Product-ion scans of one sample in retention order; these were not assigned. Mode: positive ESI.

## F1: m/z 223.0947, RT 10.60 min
139.0413 100
137.9623 86
149.0220 81
142.9367 77
146.0577 75
165.8572 67
93.9738 64
153.9190 34
111.0646 24
102.0986 21
142.9603 15
120.0262 9
165.8981 7
123.1152 7
94.0108 6
146.1083 3
151.9283 3
156.8954 3

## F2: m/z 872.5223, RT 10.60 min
872.5185 100
785.7416 10
825.5118 10
606.1473 7
833.4700 6
100.0745 5
520.3028 5
495.1935 4
748.6953 4
739.0195 4
705.7480 4
801.3909 4
226.9518 3
839.9132 3
541.8654 3
816.8388 2
780.7944 2
746.7605 2

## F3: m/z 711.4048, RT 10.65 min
711.4066 100
629.3234 26
631.6789 16
701.4149 16
621.3202 16
600.3729 14
643.8300 14
379.0766 12
402.1474 12
655.3378 10
376.8736 10
329.7979 7
674.4472 6
422.1851 5
327.2259 5
630.3223 5
96.9241 4
509.7819 4

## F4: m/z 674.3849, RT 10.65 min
674.3825 100
202.1072 25
658.5996 21
297.1906 14
598.3785 14
453.3288 12
183.1605 10
285.1844 10
282.1711 9
298.1991 9
482.1958 9
84.0785 9
638.6517 8
577.8879 7
483.3366 6
566.3414 6
426.1987 6
551.9468 5

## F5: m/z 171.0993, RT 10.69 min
96.9601 100
94.9645 60
100.9304 54
83.9282 53
131.9275 48
79.0542 40
81.0725 31
79.9912 26
101.9403 20
88.9072 19
125.9731 18
85.9433 15
125.8557 12
88.0373 9
102.0914 7
115.0339 6
100.9599 5
88.9246 5

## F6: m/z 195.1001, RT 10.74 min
112.9559 100
85.9455 63
114.9410 53
110.9550 50
127.9744 44
84.0800 39
155.9696 36
171.1735 16
146.9607 8
112.9985 8
113.0167 4
93.0455 4
85.9961 3
110.9916 3

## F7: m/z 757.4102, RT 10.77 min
757.4100 100
260.1111 22
499.3009 9
713.9698 7
216.1260 3
681.8000 3
544.2874 3
557.7692 3
664.0032 3
677.6391 3
261.0291 3
721.0348 3
703.8881 3
470.8326 2
591.6535 2
591.7911 2
526.1248 2
417.2299 2

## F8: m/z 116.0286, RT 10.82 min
75.0029 100
88.9790 72
93.0429 65
70.0646 54
72.9864 44
60.9848 22
89.0030 9
89.0226 4
75.0465 3
93.0874 3

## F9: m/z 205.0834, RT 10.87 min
84.9595 100
130.8888 31
172.1096 30
74.0609 27
174.9228 27
130.9990 20
109.0625 18
164.1048 12
123.1114 9
126.9450 7
130.9210 6
77.8706 5
174.9581 4
84.9996 4

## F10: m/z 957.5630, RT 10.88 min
957.5604 100
436.3215 41
84.0811 37
115.0380 35
813.8007 29
285.1880 28
335.1028 21
814.9023 18
893.1998 18
790.6535 17
621.1074 15
906.2830 15
762.7714 15
904.5380 13
182.1511 12
886.6948 10
852.6169 10
893.7932 10

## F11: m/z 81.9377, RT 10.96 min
81.9372 100
65.0361 28
60.0514 6

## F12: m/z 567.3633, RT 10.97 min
567.3650 100
552.8727 48
526.3216 46
426.2658 35
542.7119 30
242.1373 30
362.9286 28
123.1158 25
212.1609 23
462.2977 22
145.0467 21
503.8075 21
551.9654 19
454.7025 18
455.9365 18
522.6824 15
509.7191 15
527.6506 14

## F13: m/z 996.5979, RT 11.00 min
996.5947 100
216.1232 9
543.8432 8
929.4833 7
891.9707 5
159.0628 5
817.0446 5
581.3718 5
952.5986 4
927.1581 4
978.4808 4
202.1061 4
177.8399 4
940.2374 4
957.7015 4
955.1921 3
979.5021 3
80.9467 3

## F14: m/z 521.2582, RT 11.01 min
521.2560 100
168.1357 32
182.1520 30
438.2993 29
184.1320 27
196.1408 24
102.0904 23
160.0411 23
81.0689 21
136.0598 18
420.1951 18
468.3458 16
458.8102 15
184.1718 14
427.7958 14
97.0240 14
216.1233 12
324.1742 12

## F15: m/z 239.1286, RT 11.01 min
183.0574 100
84.9587 86
194.0225 80
123.1147 62
122.0946 52
193.8875 50
192.0024 47
138.9716 47
224.1178 47
200.1425 40
104.0515 38
84.0787 37
89.0591 33
221.0701 31
200.1568 23
232.2940 13
170.9513 12
183.0945 12

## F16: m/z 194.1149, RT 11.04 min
104.9582 100
102.0894 92
89.0598 72
122.9669 49
108.9740 27
105.0330 26
153.0093 21
85.0501 13
104.9908 12
153.0255 11
95.1005 7
105.0102 6
181.0406 5
186.1767 5
153.0488 2

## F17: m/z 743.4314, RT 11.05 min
743.4326 100
200.1641 16
720.9583 15
102.0914 14
583.6566 14
202.1101 11
624.8525 9
662.7435 8
125.0942 7
599.3581 7
681.8120 7
302.1977 6
616.8656 6
684.5910 3
631.5621 3
681.2286 3
412.8214 3
173.0132 3

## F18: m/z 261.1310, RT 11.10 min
261.1313 100
102.0925 22
124.1146 21
84.0808 16
130.0470 13
90.9748 13
174.1476 11
101.9510 11
145.0443 8
216.1219 7
90.9950 7
169.0951 5
150.0911 5
229.1219 4
157.0830 4
123.1013 3
84.1050 2
124.1406 2

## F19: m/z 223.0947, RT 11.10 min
97.9424 100
84.0432 77
137.0986 73
156.8852 68
82.9449 51
88.9779 38
181.0968 36
194.1115 35
141.9316 23
135.0472 23
180.8044 18
173.9976 13
151.9252 12
97.9718 10
84.9218 7
157.0680 6
137.1397 6
137.1638 3

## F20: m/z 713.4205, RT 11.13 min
713.4183 100
216.1232 9
298.1978 9
166.1555 6
499.2991 5
680.8546 5
156.0639 4
586.4151 3
115.0356 3
662.8486 3
651.7059 2
652.3453 2
681.3022 2
437.3314 2
686.3159 2
581.3673 1
597.1180 1
299.0174 1

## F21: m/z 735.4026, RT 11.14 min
735.4009 100
298.2003 18
581.3759 16
582.3801 14
727.6993 8
242.9271 7
166.1565 6
438.2096 6
666.3821 5
691.9225 5
706.6468 4
686.4080 4
670.4916 3
685.8986 3
216.1222 3
579.8345 3
450.3423 2
553.7930 2

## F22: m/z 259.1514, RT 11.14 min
259.1523 100
85.0647 65
95.0845 57
84.0792 47
102.0908 29
159.0651 29
170.9340 21
189.0671 17
141.1255 16
81.0686 13
143.0942 13
100.9903 12
202.8894 8
147.0165 6
145.0494 6
123.1146 5
85.1175 3
84.1195 2

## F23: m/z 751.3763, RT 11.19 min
751.3708 100
298.1959 20
715.6976 16
593.2935 15
556.0658 13
637.3569 11
706.7645 10
627.6346 7
598.1069 7
421.8302 6
640.7944 5
717.5591 4
638.6918 4
581.3590 3
694.1342 3
637.4017 2
684.7018 2
299.2155 2

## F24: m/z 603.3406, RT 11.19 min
567.3622 100
568.3674 74
550.6602 36
460.7213 26
527.6583 16
530.7870 15
336.2298 15
380.2029 14
312.2142 14
346.0342 14
324.2162 12
423.3097 12
84.0789 12
567.7150 11
569.3621 10
569.0034 9
569.2114 8
472.9130 6

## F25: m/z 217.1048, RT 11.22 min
84.9602 100
137.9969 78
84.0781 58
145.0654 54
136.9325 44
73.0262 41
217.1051 35
147.0633 13
112.9919 7
85.0038 7
83.0955 6
73.0509 4
113.0096 3
136.9782 3
138.0461 2

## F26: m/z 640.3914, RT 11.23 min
640.3908 100
598.8384 54
216.1221 43
505.9979 40
432.7745 38
534.0266 38
392.2454 36
533.8399 34
533.3321 34
166.1615 32
217.1227 32
598.8644 27
577.7027 25
534.3282 25
285.1775 25
90.9771 24
467.2995 24
554.3428 24

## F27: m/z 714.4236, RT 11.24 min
714.4217 100
688.1938 20
500.3001 10
216.1238 9
562.7643 8
662.0087 7
696.7587 6
123.1145 5
605.2272 4
299.2006 4
637.2939 4
650.9046 4
159.0681 4
580.4733 3
587.1534 3
182.2341 3
227.1581 2
305.9995 2

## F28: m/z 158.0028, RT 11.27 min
72.9360 100
72.9861 100
81.0430 81
116.9762 80
88.9789 56
91.0541 49
84.9589 49
88.0126 34
102.1078 27
138.9704 23
113.9612 20
114.0625 16
97.9272 9
102.0143 7
88.0309 6
73.0116 6
88.0504 3
73.0241 3

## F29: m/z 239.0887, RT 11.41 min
181.9154 100
133.0969 99
239.0850 97
137.0937 85
214.1004 84
127.0327 82
182.9595 80
145.0485 79
109.9422 64
123.9830 63
89.0618 55
84.9588 47
112.9889 46
201.9272 19
202.1030 15
137.1208 14
74.8826 12
89.0890 8

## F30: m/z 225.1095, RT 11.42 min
123.0823 100
98.9698 81
81.0315 65
84.0787 57
152.0754 49
114.0918 47
94.9746 46
140.8717 37
124.1169 34
140.9177 32
208.1012 26
148.8775 26
145.0488 23
121.1000 21
160.9391 11
123.1307 7
81.0561 6
160.9517 5

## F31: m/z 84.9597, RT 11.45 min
84.9575 100
61.9271 88
61.9499 13

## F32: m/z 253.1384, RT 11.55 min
253.1385 100
167.9932 62
93.0326 58
115.9770 53
124.1179 43
61.0100 41
85.0825 40
111.0408 36
208.1290 34
84.9585 34
85.0625 33
80.9466 31
238.1776 27
207.0831 25
140.9139 20
112.0729 20
118.8812 18
197.0205 12

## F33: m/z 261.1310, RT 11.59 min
261.1306 100
77.0248 25
128.0516 24
81.0709 23
123.1145 22
67.0545 17
135.1747 6
163.0557 6
77.0630 2
123.1527 2
163.1357 1
224.1069 1
249.0881 1
81.1043 1
82.0704 1
123.1654 1
163.1490 1
92.0215 1

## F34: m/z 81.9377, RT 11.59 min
81.9357 100
81.9704 47
81.9959 5
82.0093 4

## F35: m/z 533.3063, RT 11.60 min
533.3046 100
412.2688 31
517.8505 29
123.1145 28
498.2974 25
383.2374 18
203.1081 18
87.0424 16
69.0690 14
124.1103 14
350.8893 14
152.1420 11
440.7851 11
308.0900 11
433.2085 10
177.9022 9
407.9452 9
470.3129 9

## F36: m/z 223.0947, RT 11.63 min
135.0116 100
149.0242 56
223.0952 47
97.0279 46
141.9350 45
109.0618 44
81.0682 44
140.9838 31
179.0324 28
175.9442 25
84.0807 24
97.0596 20
164.1017 12
220.1994 11
114.8984 6
141.0087 4

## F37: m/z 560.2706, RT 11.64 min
560.2677 100
216.1228 70
72.0801 44
405.8481 28
140.1068 28
433.2824 20
360.1967 19
360.1620 17
70.0640 16
159.0652 15
376.7723 15
542.8695 15
298.2008 15
516.3159 14
436.8728 13
86.0935 12
304.7346 12
525.1610 10

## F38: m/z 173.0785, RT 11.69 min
96.9604 100
61.0287 87
97.9921 62
101.9395 50
92.9000 41
96.9972 22
90.9035 14
61.0603 6
97.0518 5
61.0717 3
92.9330 2
98.0408 2

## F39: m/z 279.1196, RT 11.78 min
279.1198 100
221.0483 84
219.8613 52
80.9466 47
198.9293 44
96.9378 35
219.0979 34
214.9172 33
85.0632 27
99.9669 26
216.9412 25
81.0683 22
109.0612 14
259.1316 10
205.8332 9
189.0418 9
258.7845 5
199.9589 3

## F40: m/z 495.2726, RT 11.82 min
495.2753 100
184.1692 70
369.8220 15
323.1455 15
382.7911 12
123.1165 10
314.1927 10
206.1046 9
84.0792 9
438.7521 7
85.0661 7
414.8392 7
328.2130 6
436.9725 6
286.9940 4
340.9980 4
133.0656 4
185.1669 3

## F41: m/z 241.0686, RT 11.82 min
123.9561 100
186.9353 77
138.0222 60
121.0989 54
182.1169 52
184.0929 52
84.9584 50
185.1032 42
133.9124 39
206.8994 33
97.9693 33
137.0947 32
161.0939 29
199.8139 19
133.1006 16
133.0310 12
188.9827 12
84.9778 8

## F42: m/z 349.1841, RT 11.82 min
349.1827 100
202.1066 51
123.1157 25
143.0916 23
333.0595 20
318.8615 19
166.0830 14
213.1465 14
109.0749 13
113.0582 12
231.1519 11
62.0571 11
235.2896 10
237.8044 10
246.1306 9
333.1696 8
215.7945 8
110.0955 7

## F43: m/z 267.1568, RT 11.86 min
125.0202 100
224.9824 83
182.9941 64
91.0516 58
123.0403 53
123.1153 49
99.0453 45
113.9629 42
227.0626 37
101.0560 32
121.0712 26
243.0629 25
143.1638 22
211.0117 22
201.2363 22
112.1106 17
154.9364 14
125.0468 11

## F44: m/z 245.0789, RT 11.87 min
80.9450 100
81.0705 83
188.9064 81
104.0567 74
79.9804 71
137.0924 68
118.9183 38
196.9619 30
228.7678 27
189.8359 22
136.1717 21
92.9368 15
189.1780 11
80.9765 11
210.1839 7
189.2320 6
124.0897 5

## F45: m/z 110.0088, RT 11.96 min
71.9511 100
81.0655 95
81.9375 74
68.9820 39
99.0263 9
81.1057 5
82.0263 4
69.0058 4
72.0136 3

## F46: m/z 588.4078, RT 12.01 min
588.4052 100
89.0571 23
123.1157 21
337.2708 17
229.1197 15
110.0709 13
133.0838 13
138.1244 13
489.9164 12
470.8364 11
397.2264 10
102.0893 10
527.8201 10
415.7710 9
558.9143 9
398.8220 7
477.7421 7
70.0636 6

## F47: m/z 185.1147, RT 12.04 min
100.0749 100
100.9548 92
121.0990 85
112.0732 82
84.9580 70
96.9593 70
99.9699 68
85.9417 68
86.0614 65
86.9746 55
98.0681 55
100.1005 13
100.9866 6
98.1152 4
86.0997 4
100.0140 3
85.9768 3
121.1581 3

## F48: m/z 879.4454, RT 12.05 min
879.4445 100
166.1546 16
817.7724 14
70.0622 11
185.1722 11
725.4277 8
833.8691 8
835.8981 7
581.3714 7
184.1661 7
737.4031 6
232.8934 6
583.3817 6
822.7401 6
834.7051 5
197.1239 5
817.1015 4
106.9504 4

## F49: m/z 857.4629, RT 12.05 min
857.4649 100
841.4857 52
768.1542 49
367.2599 46
217.1282 44
106.9482 26
741.9487 25
768.7787 25
677.6876 19
499.2968 19
285.1873 16
360.9789 13
783.4595 13
773.7554 12
705.7895 11
459.2672 10
733.6407 10
360.1661 9

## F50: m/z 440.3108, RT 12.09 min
440.3109 100
227.1748 74
123.1155 22
176.0660 19
81.0697 19
256.1146 17
202.1026 17
322.1662 16
102.0892 16
91.9787 15
289.0891 15
228.1747 14
229.1791 13
329.8624 12
434.7812 11
282.1677 10
82.9429 10
258.1660 9

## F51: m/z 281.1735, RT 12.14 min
281.1729 100
125.0948 9
151.1075 8
268.8160 8
147.1154 8
179.1030 7
90.9749 7
145.0477 7
139.0043 6
239.1223 6
265.1388 6
251.1234 6
224.8582 5
266.1520 4
143.0831 4
222.1593 4
236.8501 4
138.9161 4

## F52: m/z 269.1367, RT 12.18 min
211.0987 100
163.1122 97
80.9463 96
223.0029 95
189.0748 80
157.9781 79
94.0384 61
67.0524 60
85.0264 58
230.8863 58
156.8665 54
99.0409 48
167.0146 44
183.0592 38
197.1548 38
154.8955 34
182.1917 30
81.0718 28

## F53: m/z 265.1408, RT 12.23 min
60.0520 100
200.9884 60
137.9986 53
207.1004 52
265.1414 46
250.1442 34
151.9891 33
172.1304 29
178.8844 28
203.1445 27
80.0518 26
136.0605 20
249.1060 20
145.0274 19
96.9013 14
153.8216 10
249.7267 9
138.9488 9

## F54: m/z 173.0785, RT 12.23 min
96.9602 100
169.8716 51
100.9320 46
72.9361 44
131.0164 26
63.0011 26
83.0460 25
129.0672 7
96.9974 5
169.9123 4
137.1465 4

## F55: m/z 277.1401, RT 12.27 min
277.1397 100
145.1002 52
124.9899 51
85.0257 49
164.9079 46
163.0298 39
95.0841 34
184.8994 23
140.9549 20
233.0688 18
197.9054 10
84.1009 9
163.0557 6
84.1159 4
145.1376 3
236.8976 3

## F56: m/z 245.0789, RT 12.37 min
113.0261 100
157.0506 48
165.0887 46
135.0804 42
111.0117 33
94.0714 29
83.0480 28
131.0384 28
99.0428 26
85.0637 26
219.0891 25
158.9730 22
202.0782 15
126.0962 13
185.0244 12
99.0792 11
78.0537 11
199.8876 10

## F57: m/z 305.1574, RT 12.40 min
305.1555 100
123.1158 27
69.0699 21
107.9662 18
216.1233 16
164.0818 15
201.0466 14
94.0417 14
232.1029 14
186.9191 12
241.0809 11
267.0513 11
71.0724 11
251.0304 11
163.9576 10
173.0432 9
218.0007 3
200.9021 2

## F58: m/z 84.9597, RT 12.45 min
84.9597 100
72.1082 4

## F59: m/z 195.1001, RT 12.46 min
91.0533 100
105.0695 91
119.9171 85
119.9422 12
105.1155 5
71.0898 4

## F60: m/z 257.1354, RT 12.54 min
116.0505 100
137.0956 76
194.9083 75
85.9972 75
126.0604 33
140.9103 28
130.0824 23
116.0725 22
86.0149 18
185.0440 14
205.0876 12
142.1757 11
116.0967 9
137.1445 5
86.0296 4

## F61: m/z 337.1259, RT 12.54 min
82.0725 100
202.1038 96
277.8984 87
84.0783 83
81.0689 72
322.1555 63
337.1227 57
319.1501 49
234.9118 47
278.8540 46
175.1093 44
305.1269 42
139.1110 31
190.0029 31
261.1184 31
321.1730 27
275.1552 26
151.0380 23

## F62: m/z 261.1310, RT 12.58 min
261.1291 100
113.0578 21
202.1050 16
158.0033 15
111.8676 15
205.1731 15
189.0909 12
80.9456 10
232.0316 8
148.0608 7
181.0862 7
201.8604 5
216.1003 5
127.0881 2
113.0867 2
111.8978 2
101.0465 2
232.0608 1

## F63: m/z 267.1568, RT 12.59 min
227.0571 100
209.0473 96
267.1555 80
82.9784 74
145.0520 69
171.0635 68
207.0995 63
246.1551 63
169.0458 56
81.0717 55
228.0616 54
207.9385 48
125.0560 46
98.0215 44
226.0491 42
209.1110 41
84.9573 35
96.0896 34

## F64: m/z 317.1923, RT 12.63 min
317.1926 100
143.0930 15
236.8554 11
123.1159 8
76.9947 8
270.1677 7
88.0741 7
78.0538 6
108.0427 5
212.1682 4
241.8559 3
111.9772 3
120.1533 3
231.0867 3
204.0906 2
203.8618 2
155.9048 2
236.8980 2

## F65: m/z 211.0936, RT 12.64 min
101.9375 100
96.9596 90
84.9590 77
200.0400 65
195.0304 59
84.0116 46
182.0911 19
70.0144 14
200.1090 5
101.9824 5
126.1290 4

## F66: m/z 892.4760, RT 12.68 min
892.4730 100
871.6552 10
582.3760 7
780.9582 7
805.6654 6
581.3690 5
613.9913 5
757.9026 5
854.7982 5
737.6165 4
838.6768 4
815.9058 3
757.6456 3
856.6681 3
739.6551 3
298.1991 3
686.4781 3
799.0538 3

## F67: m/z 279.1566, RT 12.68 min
123.1160 100
95.0831 89
143.0828 86
80.9469 70
82.9434 57
261.1445 48
135.0505 41
198.9250 41
196.8553 30
201.9242 30
262.8976 29
70.9727 24
236.0944 16
112.1529 16
184.2024 15
167.9839 14
101.9791 12
193.1235 11

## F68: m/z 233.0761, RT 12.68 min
101.0591 100
100.9914 40
152.9434 38
84.9598 32
110.0092 31
88.0754 26
149.0141 24
150.9134 22
194.8550 21
178.0160 21
161.1205 8
101.0985 5
161.1368 4
150.9385 3
138.9224 3
84.9876 3
88.1092 3

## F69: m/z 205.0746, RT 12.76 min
112.9868 100
80.9509 88
106.0854 85
84.9581 80
205.0776 60
74.9303 51
132.8828 50
196.2302 40
144.9130 18
145.0645 18
80.9710 17
113.0192 10
130.0427 8

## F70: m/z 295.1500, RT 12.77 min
295.1510 100
133.0674 31
214.9174 25
193.1341 19
122.0304 19
137.9646 17
168.1352 17
221.1112 12
202.1924 11
201.0206 9
223.0923 8
251.1242 7
61.9145 6
221.1266 6
100.0754 5
97.0892 5
137.9843 4
279.1096 4

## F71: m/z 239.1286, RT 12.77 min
84.9568 100
195.8779 96
179.0936 64
226.0809 57
192.8874 46
157.8947 35
227.0742 34
85.0630 33
94.1090 23
80.0236 21
182.9534 19
92.9046 14
165.0834 13
179.1212 12
195.9143 10
184.9303 5
157.9344 5
226.1220 4

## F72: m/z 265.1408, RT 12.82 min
265.1404 100
226.9244 91
114.9534 41
157.8956 39
100.9509 20
100.8714 16
226.9746 7
63.9323 4

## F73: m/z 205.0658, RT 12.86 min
84.9604 100
110.0602 24
111.0770 17
84.9860 9
181.1273 5
84.9995 4
111.0947 3
80.0439 2

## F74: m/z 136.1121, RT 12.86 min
121.0389 100
121.0873 86
106.0625 64
136.1096 54
122.0846 40
94.0594 38
118.9232 27
96.9364 21
93.0460 19
120.9491 17
95.0485 13
88.0113 13
120.0827 12
69.0946 9
118.9473 5
94.0896 3
94.1023 3
121.8766 3

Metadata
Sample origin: Homo sapiens
Acquired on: 6540 Q-TOF LC/MS
Time: 16 h
Material: MAIT cells (CD161+ TCR Va7.2+), intracellular extract
Treatment: anti-CD3/CD28 antibodies
Study: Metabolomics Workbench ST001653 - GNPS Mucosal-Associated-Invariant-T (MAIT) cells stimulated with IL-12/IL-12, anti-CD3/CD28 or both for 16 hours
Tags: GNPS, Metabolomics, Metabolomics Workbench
